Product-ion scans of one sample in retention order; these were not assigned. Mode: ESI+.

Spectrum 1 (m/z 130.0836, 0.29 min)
mass       I [%]
=====================
84.0059    1
84.0392    4
84.0766    35
86.0957    2
130.0838   100

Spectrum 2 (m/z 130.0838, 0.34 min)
mass       I [%]
=====================
84.0400    18
84.0735    16
113.0588   9
130.0842   100

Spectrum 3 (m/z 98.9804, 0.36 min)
mass       I [%]
=====================
80.9695    8
98.9806    100

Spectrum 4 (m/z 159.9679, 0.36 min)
mass       I [%]
=====================
91.9424    34
113.9594   19
114.0820   19
116.9949   37
118.9418   37
128.9584   31
131.9738   17
141.9715   46
148.0545   47
159.9645   100

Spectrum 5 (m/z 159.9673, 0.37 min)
mass       I [%]
=====================
88.0743    26
90.9443    52
98.9882    32
131.9828   22
133.9917   38
135.9404   24
136.0003   44
147.9608   22
148.9744   22
159.9651   100

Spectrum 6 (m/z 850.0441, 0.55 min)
mass       I [%]
=====================
130.0680   14
245.9339   15
328.9741   15
406.1356   12
429.9685   14
451.9606   15
655.9542   15
675.9821   16
808.0035   100
809.0074   24

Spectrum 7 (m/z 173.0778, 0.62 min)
mass       I [%]
=====================
84.9550    9
102.9708   9
106.0014   5
128.0354   8
131.9736   6
163.0233   11
171.0152   7
171.0363   25
173.0773   100

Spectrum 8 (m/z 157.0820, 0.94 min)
mass       I [%]
=====================
106.9847   19
111.0779   11
124.9980   7
145.9490   15
157.0818   100

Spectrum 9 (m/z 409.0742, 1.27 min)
mass       I [%]
=====================
168.1002   12
177.0513   54
179.0575   18
180.0907   14
185.0910   16
194.9753   15
199.0379   27
233.0153   15
354.3950   12
409.0774   100

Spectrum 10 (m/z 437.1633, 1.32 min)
mass       I [%]
=====================
105.0357   5
164.9956   4
215.0608   7
233.0553   6
246.9901   4
275.1099   26
276.1047   6
287.0636   6
420.1458   10
437.1679   100

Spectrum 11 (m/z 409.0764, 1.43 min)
mass       I [%]
=====================
136.0630   3
145.0247   9
162.0596   4
177.0538   25
178.0567   6
199.0346   24
212.1656   3
233.0273   38
368.9866   4
409.0782   100

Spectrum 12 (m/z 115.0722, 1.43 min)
mass       I [%]
=====================
90.9442    10
97.0614    49
98.0685    4
108.9523   4
115.0729   100

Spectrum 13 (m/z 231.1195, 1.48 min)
mass       I [%]
=====================
81.0266    7
105.0142   7
117.9849   7
127.0327   14
148.0884   6
217.0174   5
231.1187   100

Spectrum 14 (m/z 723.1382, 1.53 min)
mass       I [%]
=====================
177.0525   50
178.0576   9
187.0222   8
199.0299   30
233.0325   25
259.1158   10
337.0546   27
409.0758   100
410.0809   33
411.0757   13

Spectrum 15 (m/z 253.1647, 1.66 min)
mass       I [%]
=====================
98.9574    12
117.0323   13
145.0271   38
147.0914   12
158.9966   18
161.0120   22
177.0539   100
192.9964   11
201.8670   13
253.1629   14

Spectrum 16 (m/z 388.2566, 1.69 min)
mass       I [%]
=====================
89.0540    4
127.0343   4
133.0815   6
145.0245   16
177.0539   100
178.0553   14
207.0648   4
303.1073   5
371.2277   28
388.2621   5

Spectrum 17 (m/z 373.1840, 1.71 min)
mass       I [%]
=====================
103.0332   11
119.0844   8
147.0402   10
161.0744   10
176.9845   10
177.0533   11
177.1005   8
335.0259   9
371.2238   26
373.1860   100

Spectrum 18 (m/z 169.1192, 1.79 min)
mass       I [%]
=====================
133.0632   6
151.0889   9
169.1200   100

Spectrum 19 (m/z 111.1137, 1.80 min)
mass       I [%]
=====================
83.0829    23
99.0093    4
99.9313    3
109.0944   6
111.1156   100

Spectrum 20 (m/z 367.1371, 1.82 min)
mass       I [%]
=====================
126.0587   6
126.9955   17
147.0441   12
167.1101   7
167.1374   6
177.0544   9
254.1143   7
263.1251   64
305.1354   14
367.1395   100

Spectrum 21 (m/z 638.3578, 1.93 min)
mass       I [%]
=====================
89.0551    21
133.0817   49
177.1116   33
313.0836   21
371.2272   22
459.2869   100
460.2874   34
597.2703   31
636.3251   22
638.3645   97

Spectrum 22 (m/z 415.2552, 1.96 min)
mass       I [%]
=====================
85.0201    13
89.0554    48
133.0840   74
169.1234   24
177.1121   10
201.1220   13
221.1398   11
245.1072   10
371.2329   11
415.2596   100

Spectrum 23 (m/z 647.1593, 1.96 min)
mass       I [%]
=====================
127.0345   11
208.0922   14
272.0967   10
407.0780   14
527.1024   18
530.1154   15
557.1331   10
625.1804   10
629.1460   18
647.1645   100

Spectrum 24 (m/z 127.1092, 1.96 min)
mass       I [%]
=====================
102.9630   4
108.0432   7
109.0985   48
127.1095   100

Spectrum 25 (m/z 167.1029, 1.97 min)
mass       I [%]
=====================
84.9576    17
125.9841   7
143.9985   6
162.0092   5
167.1053   100

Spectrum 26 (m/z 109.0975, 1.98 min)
mass       I [%]
=====================
87.0004    11
90.0027    5
96.0034    7
109.0975   100

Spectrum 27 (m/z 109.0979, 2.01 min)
mass       I [%]
=====================
86.9984    17
99.9417    5
109.0971   100

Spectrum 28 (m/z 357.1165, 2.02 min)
mass       I [%]
=====================
89.0555    25
103.0697   15
133.0818   19
177.1089   8
197.1118   7
271.1264   7
313.1243   7
341.2184   56
342.2249   10
357.1185   100

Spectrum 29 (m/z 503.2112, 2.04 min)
mass       I [%]
=====================
147.0477   16
173.1287   17
175.0392   17
177.0458   23
177.0634   22
207.0672   83
216.9847   18
369.1264   20
488.1880   25
503.2155   100

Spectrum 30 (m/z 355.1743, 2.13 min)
mass       I [%]
=====================
91.0508    12
127.0364   15
130.0826   12
149.0581   16
167.0186   13
175.1323   15
286.1062   11
296.0633   11
353.2481   12
355.1755   100

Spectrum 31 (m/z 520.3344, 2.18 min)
mass       I [%]
=====================
89.0545    31
133.0834   29
177.1115   18
207.0642   30
270.0412   17
503.3032   83
504.3098   20
517.2218   64
518.2225   23
520.3368   100

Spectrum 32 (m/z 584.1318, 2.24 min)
mass       I [%]
=====================
283.0605   34
313.0736   25
335.0527   31
369.0374   26
387.0461   28
405.0557   20
437.0922   45
455.0970   100
581.3100   20
584.1324   54

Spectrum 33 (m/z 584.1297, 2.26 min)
mass       I [%]
=====================
313.0687   48
314.0736   38
343.0767   45
368.0834   44
387.0392   53
405.0576   72
417.0517   43
437.0852   63
455.0914   100
584.1298   74

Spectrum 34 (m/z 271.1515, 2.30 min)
mass       I [%]
=====================
117.0890   1
131.0814   1
145.0274   1
191.0206   1
207.0450   1
237.1023   1
247.0216   1
248.9072   1
252.0907   2
271.1525   100

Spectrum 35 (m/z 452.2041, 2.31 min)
mass       I [%]
=====================
94.0675    45
122.1023   56
139.1194   42
146.0560   67
167.1115   60
217.1419   40
231.0560   42
260.1015   59
311.1498   82
452.2009   100

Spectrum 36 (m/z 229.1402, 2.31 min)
mass       I [%]
=====================
81.0391    13
146.9622   8
163.9343   5
165.0824   9
186.9521   11
202.0821   7
205.9718   12
211.1231   10
229.1389   100

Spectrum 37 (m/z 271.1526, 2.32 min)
mass       I [%]
=====================
95.0812    2
155.1000   1
177.0044   4
229.0804   1
243.0223   2
247.0800   2
251.0772   2
260.0910   2
263.0173   2
271.1512   100

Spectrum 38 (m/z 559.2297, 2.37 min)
mass       I [%]
=====================
145.0273   12
148.0744   18
160.0721   30
177.0529   100
191.1161   20
207.0659   78
211.0751   14
231.0988   13
266.1052   12
559.2336   61

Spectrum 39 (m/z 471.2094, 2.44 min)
mass       I [%]
=====================
109.0269   9
127.0350   18
151.0341   9
160.0743   19
167.9952   10
219.0196   9
279.1128   11
313.0383   10
426.1465   9
471.2128   100

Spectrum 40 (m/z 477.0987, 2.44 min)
mass       I [%]
=====================
85.0245    59
146.0517   52
152.0775   54
152.1073   100
209.1578   54
303.0533   82
371.0722   52
371.9956   52
395.0305   80
462.2473   64

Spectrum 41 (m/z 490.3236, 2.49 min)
mass       I [%]
=====================
89.0534    36
103.0734   15
147.0975   16
177.0497   18
369.1140   13
373.0977   20
473.2981   100
474.3056   17
475.3130   14
490.3266   62

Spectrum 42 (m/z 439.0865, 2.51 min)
mass       I [%]
=====================
107.0838   14
160.0002   14
173.0928   19
207.0661   16
243.1589   27
244.1642   16
287.0391   22
289.0531   22
407.0618   44
439.0893   100

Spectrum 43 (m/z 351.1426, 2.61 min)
mass       I [%]
=====================
97.0250    5
105.0654   6
126.9975   34
149.0080   4
177.0539   8
247.1305   86
248.1437   8
265.1386   28
349.1859   6
351.1389   100

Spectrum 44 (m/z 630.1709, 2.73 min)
mass       I [%]
=====================
85.0242    11
153.0161   22
177.0536   11
303.0868   100
304.0920   19
377.0542   14
449.1479   20
465.1431   24
476.1186   24
630.1695   22

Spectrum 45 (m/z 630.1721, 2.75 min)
mass       I [%]
=====================
129.0508   9
153.0154   22
177.0534   18
303.0875   100
304.0888   19
377.0553   10
449.1491   12
465.1389   17
476.1177   37
630.1731   17

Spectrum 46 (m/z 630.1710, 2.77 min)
mass       I [%]
=====================
85.0240    9
129.0520   9
153.0160   20
177.0531   17
303.0867   100
304.0902   15
449.1450   18
465.1387   21
476.1163   44
630.1707   17

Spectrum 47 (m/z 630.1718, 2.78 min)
mass       I [%]
=====================
147.0636   9
153.0162   19
177.0521   12
303.0858   100
304.0923   11
431.1352   8
449.1463   28
465.1399   23
466.1427   9
476.1157   19

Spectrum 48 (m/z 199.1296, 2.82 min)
mass       I [%]
=====================
124.9702   7
146.9572   5
155.9725   8
157.9980   6
158.9584   6
181.1548   5
199.1316   100

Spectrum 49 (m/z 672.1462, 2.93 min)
mass       I [%]
=====================
149.0569   31
245.1117   24
267.0821   29
329.0848   97
344.1710   56
347.0778   85
349.1278   100
353.0310   30
368.0458   24
439.0556   54

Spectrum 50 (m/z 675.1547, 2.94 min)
mass       I [%]
=====================
245.1097   11
247.0846   9
311.1378   9
329.0860   31
347.0834   15
348.0779   8
349.1269   73
350.1316   11
458.1536   10
675.1618   100

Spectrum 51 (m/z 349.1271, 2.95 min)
mass       I [%]
=====================
119.0469   11
126.9961   9
172.0306   9
183.0827   10
241.0950   10
245.1134   34
263.0405   9
301.1146   11
332.0721   11
349.1295   100

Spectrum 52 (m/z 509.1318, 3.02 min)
mass       I [%]
=====================
307.1324   16
325.0654   8
330.9797   7
389.1724   14
395.0657   12
434.1621   8
451.1729   18
494.1812   100
495.1812   9
509.1357   13

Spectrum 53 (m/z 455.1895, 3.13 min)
mass       I [%]
=====================
133.0990   10
137.0768   4
137.0924   6
165.1267   5
351.1404   7
369.1541   49
370.1559   12
434.6744   6
453.2035   6
455.1925   100

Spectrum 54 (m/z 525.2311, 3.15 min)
mass       I [%]
=====================
127.1085   34
133.0797   70
138.0586   38
207.0753   41
271.0970   34
391.0458   36
412.6527   37
468.1242   43
510.1737   38
523.2222   100

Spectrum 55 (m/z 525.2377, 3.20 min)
mass       I [%]
=====================
95.0836    86
105.0273   46
167.1472   59
177.0494   68
263.0885   52
289.0547   100
347.2554   46
391.1033   61
517.8148   65
523.2890   51

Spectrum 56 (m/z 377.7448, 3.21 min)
mass       I [%]
=====================
89.0534    85
103.0706   78
133.0825   100
147.1001   75
155.0960   18
166.0874   18
177.1120   41
221.1368   64
228.1180   17
375.2374   73

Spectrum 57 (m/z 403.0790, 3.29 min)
mass       I [%]
=====================
123.1148   17
314.1487   17
317.0676   100
318.0735   30
320.0977   19
361.0749   17
363.0609   17
373.0804   18
394.0309   21
403.0746   18

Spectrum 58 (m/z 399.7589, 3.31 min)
mass       I [%]
=====================
89.0555    100
103.0724   96
135.0853   15
140.0929   17
162.1031   27
177.1152   35
188.1099   16
191.1194   17
205.0270   18
317.0700   31

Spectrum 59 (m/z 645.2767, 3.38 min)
mass       I [%]
=====================
204.0612   5
250.0989   6
281.1788   4
282.1904   4
283.1719   5
303.1310   5
483.2257   15
511.0506   4
593.0130   3
645.2751   100

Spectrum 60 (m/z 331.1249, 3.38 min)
mass       I [%]
=====================
105.0668   36
150.0556   19
158.9991   26
178.0741   19
189.0012   19
219.0194   21
250.0982   100
281.0187   19
281.1650   22
293.0587   28

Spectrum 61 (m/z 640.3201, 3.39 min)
mass       I [%]
=====================
147.1143   11
219.1029   8
281.1745   100
282.1776   31
331.0826   34
331.1205   10
443.2322   14
483.2233   10
637.1750   12
638.1884   8

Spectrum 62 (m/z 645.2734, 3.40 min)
mass       I [%]
=====================
148.0897   3
211.0589   3
281.1685   3
282.1507   3
283.1828   4
311.0990   3
331.1271   4
483.2238   13
642.2690   5
645.2747   100

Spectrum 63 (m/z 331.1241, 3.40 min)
mass       I [%]
=====================
93.0677    7
156.0258   14
189.0068   10
224.1265   10
249.0709   8
250.0993   37
281.1480   9
281.1761   8
299.1129   11
331.1237   100

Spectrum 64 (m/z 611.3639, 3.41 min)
mass       I [%]
=====================
81.0648    32
123.1149   22
135.1157   28
291.2696   37
303.0847   33
309.2765   76
327.2898   100
328.2953   37
345.3087   29
609.3484   30

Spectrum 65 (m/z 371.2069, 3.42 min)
mass       I [%]
=====================
98.9722    11
175.0230   10
191.0246   11
207.0665   11
220.1256   20
232.0031   12
249.0456   10
313.0225   15
316.1528   28
371.2047   100

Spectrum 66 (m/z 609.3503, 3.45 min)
mass       I [%]
=====================
121.0962   30
123.1147   29
151.1082   24
207.0676   21
289.2474   34
291.2604   18
305.2315   22
307.2635   100
308.2693   36
325.2756   42

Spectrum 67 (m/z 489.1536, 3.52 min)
mass       I [%]
=====================
107.0814   26
167.1096   18
177.0531   41
242.0820   100
303.0822   18
325.0771   25
395.0670   23
480.1527   55
480.6598   28
489.1572   72

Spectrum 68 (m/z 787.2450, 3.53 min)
mass       I [%]
=====================
85.0231    43
153.0165   24
252.0792   30
262.1469   22
311.0931   100
312.1148   15
355.0913   36
479.1417   31
480.1378   18
787.2563   20

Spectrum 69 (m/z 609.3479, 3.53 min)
mass       I [%]
=====================
123.1180   23
181.1176   21
207.0585   19
289.2528   27
295.2650   20
302.0719   20
303.0852   45
307.2616   100
435.0665   19
524.2749   20

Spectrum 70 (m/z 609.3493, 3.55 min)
mass       I [%]
=====================
95.0815    25
133.0990   28
207.0671   36
273.1528   22
277.2501   29
289.2605   65
307.2678   100
308.2696   31
325.2741   38
555.3155   36

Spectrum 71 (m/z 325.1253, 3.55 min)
mass       I [%]
=====================
123.1135   5
147.1152   7
161.0603   5
173.0630   7
177.0075   6
251.0733   5
255.1407   5
263.1618   5
315.1488   12
325.1272   100

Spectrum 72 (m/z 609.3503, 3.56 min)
mass       I [%]
=====================
81.0661    29
121.0970   25
123.1125   41
139.1076   36
149.1296   22
289.2510   58
305.2480   30
307.2660   100
323.2563   61
325.2686   30

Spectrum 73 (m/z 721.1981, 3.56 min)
mass       I [%]
=====================
132.0130   5
147.0401   8
149.0209   5
175.0391   21
176.0443   7
207.0645   100
208.0668   11
288.0629   6
316.0749   5
369.1182   8

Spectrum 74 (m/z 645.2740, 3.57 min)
mass       I [%]
=====================
109.0242   6
191.0074   5
241.0953   5
243.1132   8
243.1641   5
285.1254   10
286.1248   6
426.2890   6
483.2197   8
645.2734   100

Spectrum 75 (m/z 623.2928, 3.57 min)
mass       I [%]
=====================
121.0976   24
135.1126   18
207.1351   16
281.1756   100
282.1797   35
299.1783   21
305.2433   22
308.2703   25
323.2538   15
376.6735   28

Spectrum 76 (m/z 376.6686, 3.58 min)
mass       I [%]
=====================
147.1120   7
154.0560   6
319.1329   6
329.1090   7
332.3424   7
351.1272   6
353.6707   7
354.6505   8
355.1531   13
376.6711   100

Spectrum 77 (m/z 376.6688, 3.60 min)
mass       I [%]
=====================
137.0624   7
149.0957   6
246.0738   7
301.1381   8
307.1199   8
312.1308   9
325.6593   7
331.1368   7
354.6563   28
376.6720   100

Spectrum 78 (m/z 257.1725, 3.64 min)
mass       I [%]
=====================
105.0327   8
143.0682   8
168.9224   7
178.0623   8
205.0370   10
211.9960   9
213.0310   8
233.9403   9
255.1526   12
257.1725   100

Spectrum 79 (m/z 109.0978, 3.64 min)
mass       I [%]
=====================
81.0658    28
87.0006    9
95.9756    15
109.0977   100

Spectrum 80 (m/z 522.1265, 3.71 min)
mass       I [%]
=====================
81.0647    9
83.0821    9
231.0628   9
255.0954   9
274.0722   100
275.0749   22
353.1585   9
385.8329   9
498.4924   13
522.1217   92

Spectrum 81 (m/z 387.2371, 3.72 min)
mass       I [%]
=====================
147.0737   2
156.9438   1
207.0714   1
268.9277   1
330.1246   1
349.1026   2
367.0272   1
367.2671   2
376.1180   1
387.2363   100

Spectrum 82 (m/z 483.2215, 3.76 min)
mass       I [%]
=====================
99.0381    2
103.0689   2
121.1021   2
171.1385   2
221.9991   2
363.1131   2
376.1078   2
446.1607   2
450.2551   2
483.2211   100

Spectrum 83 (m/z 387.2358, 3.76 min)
mass       I [%]
=====================
209.0567   3
225.1454   4
257.1964   4
264.0865   2
275.1993   6
307.0817   3
337.0783   3
346.0883   3
368.0640   4
387.2356   100

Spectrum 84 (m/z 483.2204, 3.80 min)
mass       I [%]
=====================
128.0598   10
217.1199   12
235.1339   15
245.2884   12
257.1527   19
263.1546   11
285.1329   15
380.1279   17
437.3085   13
483.2255   100

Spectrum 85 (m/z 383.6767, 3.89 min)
mass       I [%]
=====================
130.0606   3
206.0914   2
306.1570   2
326.1417   2
368.6704   6
369.6765   8
370.1986   2
374.6740   16
375.1698   3
383.6770   100

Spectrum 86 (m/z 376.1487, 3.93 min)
mass       I [%]
=====================
130.0628   18
171.0587   3
208.9182   6
222.0453   6
222.0804   4
285.1356   5
345.0620   6
353.1606   4
360.0864   6
376.1475   100

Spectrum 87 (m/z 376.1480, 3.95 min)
mass       I [%]
=====================
93.0645    9
131.0636   8
170.9937   8
171.0657   12
284.1324   9
305.1062   9
321.1030   10
329.1431   14
349.1294   9
376.1477   100

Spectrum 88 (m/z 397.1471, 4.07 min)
mass       I [%]
=====================
86.0818    6
133.0970   6
158.9260   7
239.1850   8
267.1441   8
316.1212   7
320.2196   7
325.1262   23
352.1273   10
397.1497   100

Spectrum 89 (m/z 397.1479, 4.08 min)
mass       I [%]
=====================
103.0743   8
151.0801   8
153.0684   7
199.0647   7
231.0546   7
285.0968   12
325.1183   13
339.0965   8
374.1646   9
397.1457   100

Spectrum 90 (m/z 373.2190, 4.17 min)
mass       I [%]
=====================
95.0831    9
123.0340   10
208.8088   9
239.0295   8
278.8055   13
295.1034   10
305.1104   10
353.1426   9
365.6782   10
373.2191   100

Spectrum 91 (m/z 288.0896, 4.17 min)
mass       I [%]
=====================
81.0695    10
178.9416   9
184.0393   9
216.0671   10
245.0730   21
250.7268   9
273.0641   100
273.0986   14
274.0619   39
288.0935   58

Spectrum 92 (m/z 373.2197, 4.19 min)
mass       I [%]
=====================
149.1309   5
179.0072   8
287.1870   8
292.1818   7
326.9922   5
333.1217   7
357.1826   9
371.1352   5
371.2415   10
373.2196   100

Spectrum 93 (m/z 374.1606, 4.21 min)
mass       I [%]
=====================
174.0398   16
237.0889   40
244.0965   28
251.1011   15
252.1067   17
287.1192   22
325.1237   67
333.1150   30
359.0641   16
374.1618   100

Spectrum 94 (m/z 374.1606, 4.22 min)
mass       I [%]
=====================
153.0293   32
196.0375   28
211.0648   61
252.0998   28
270.1242   39
275.0184   35
311.0607   31
318.1160   29
333.1239   68
374.1583   100

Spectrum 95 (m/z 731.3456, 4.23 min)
mass       I [%]
=====================
81.0643    6
151.0715   7
166.0699   6
171.1140   6
185.0444   7
295.0771   6
354.9449   10
508.0166   6
640.3141   6
731.3474   100

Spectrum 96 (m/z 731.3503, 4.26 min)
mass       I [%]
=====================
79.0481    4
173.0785   4
178.1386   5
244.0989   6
383.1588   5
569.2964   11
570.2942   5
630.0598   5
729.3393   7
731.3482   100

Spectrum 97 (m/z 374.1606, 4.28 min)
mass       I [%]
=====================
165.1217   13
211.0574   12
237.0860   15
244.1002   13
252.0883   13
305.1008   19
311.0662   13
318.1115   17
325.1231   100
333.1178   36

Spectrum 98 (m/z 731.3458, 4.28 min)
mass       I [%]
=====================
221.0809   15
270.1808   5
318.1110   5
471.2216   7
473.2139   6
562.2593   5
569.2918   22
595.3243   6
729.3328   11
731.3442   100

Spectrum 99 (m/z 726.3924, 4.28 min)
mass       I [%]
=====================
255.1627   57
256.1614   33
269.1745   100
270.7910   22
349.2383   34
367.2508   36
374.1608   76
403.2065   26
505.7188   27
569.2993   28

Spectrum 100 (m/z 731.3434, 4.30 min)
mass       I [%]
=====================
127.0297   15
190.0585   15
269.1723   16
318.0840   16
333.0453   19
374.1621   18
618.0218   15
728.8186   15
729.3034   16
731.3411   100

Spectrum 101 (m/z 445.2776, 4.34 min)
mass       I [%]
=====================
175.1465   6
195.1101   5
196.0699   4
246.9756   4
250.7683   6
288.0697   4
337.0241   4
362.0997   5
443.2616   7
445.2786   100

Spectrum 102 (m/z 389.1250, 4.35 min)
mass       I [%]
=====================
190.0916   6
281.9763   7
305.0991   7
313.0724   11
317.0546   7
341.0596   13
345.1636   9
355.0911   11
359.0718   17
389.1273   100

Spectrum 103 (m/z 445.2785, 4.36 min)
mass       I [%]
=====================
103.0754   2
149.0952   2
175.1260   3
190.0615   2
196.0745   2
206.0512   2
212.1551   3
305.1980   2
387.2267   2
445.2783   100

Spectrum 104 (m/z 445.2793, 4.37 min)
mass       I [%]
=====================
117.0854   2
164.0641   3
173.1283   2
189.1192   2
205.0181   2
314.0146   2
315.1750   2
414.1579   2
443.2573   3
445.2787   100

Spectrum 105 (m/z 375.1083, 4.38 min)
mass       I [%]
=====================
79.0519    6
151.0599   6
286.0841   23
314.0791   22
325.1086   6
342.0755   29
359.0743   6
360.0828   47
361.0824   7
375.1104   100

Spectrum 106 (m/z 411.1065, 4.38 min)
mass       I [%]
=====================
128.0374   9
194.0788   9
223.1579   8
273.1385   9
286.2250   10
311.0259   11
344.0744   10
381.0664   24
396.0879   13
411.1084   100

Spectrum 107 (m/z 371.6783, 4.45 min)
mass       I [%]
=====================
226.1035   4
228.0982   4
278.0941   4
328.1437   6
341.1546   5
343.0839   4
349.6638   16
357.0962   4
360.0938   4
371.6775   100

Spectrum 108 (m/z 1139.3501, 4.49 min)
mass       I [%]
=====================
365.0772   3
380.0858   2
395.1119   100
396.1138   22
397.1177   5
767.2323   23
768.2343   14
769.2488   2

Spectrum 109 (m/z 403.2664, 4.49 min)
mass       I [%]
=====================
154.0585   7
181.0575   15
209.0794   10
304.2720   9
371.1908   8
385.2000   8
401.1048   12
401.2612   10
401.7535   13
403.2648   100

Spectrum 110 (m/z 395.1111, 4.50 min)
mass       I [%]
=====================
117.0867   3
131.1052   3
232.0245   2
263.0089   2
291.1991   2
365.0677   20
366.0724   3
373.1204   3
380.0916   5
395.1130   100

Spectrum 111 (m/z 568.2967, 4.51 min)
mass       I [%]
=====================
99.0407    100
125.0956   11
285.1275   11
303.1411   19
347.1794   13
395.1149   11
419.0475   14
506.7838   11
551.2551   16
568.2979   62

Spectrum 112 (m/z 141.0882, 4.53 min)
mass       I [%]
=====================
79.0482    4
79.0734    7
81.0647    53
82.0690    4
109.0618   66
110.0634   8
122.0371   6
127.0708   7
141.0885   100

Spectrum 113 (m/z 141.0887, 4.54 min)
mass       I [%]
=====================
79.0491    8
81.0656    75
90.0131    8
99.0394    5
107.9515   7
109.0613   75
110.0384   7
126.1601   3
141.0895   100

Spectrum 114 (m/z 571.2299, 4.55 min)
mass       I [%]
=====================
115.0533   3
117.0662   6
127.0366   4
159.1156   23
160.1204   5
177.1241   8
305.1659   3
323.1757   22
324.1783   8
571.2295   100

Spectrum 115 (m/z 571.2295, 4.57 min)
mass       I [%]
=====================
117.0675   6
147.0527   5
159.1153   28
160.1200   3
177.1256   6
305.1630   3
323.1758   25
324.1776   4
569.2940   7
571.2302   100

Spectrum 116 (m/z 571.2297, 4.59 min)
mass       I [%]
=====================
117.0664   6
147.0545   9
159.1133   21
160.1165   4
177.1245   3
305.1671   5
323.1756   16
324.1799   7
569.2973   31
571.2292   100

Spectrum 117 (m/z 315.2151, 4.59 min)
mass       I [%]
=====================
95.0494    13
149.0573   13
149.0723   14
159.1098   13
175.0988   11
194.9901   9
293.0587   6
295.0437   15
313.2000   8
315.2182   100

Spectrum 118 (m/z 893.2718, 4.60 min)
mass       I [%]
=====================
127.0405   33
145.0460   29
187.0595   30
253.0803   18
271.0857   18
345.0603   50
346.0693   88
347.0731   19
443.1354   100
444.1414   19

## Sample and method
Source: Citrus sinensis
MS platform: maXis 4G
Material: leaf
Extract: ethanol (100%)
Data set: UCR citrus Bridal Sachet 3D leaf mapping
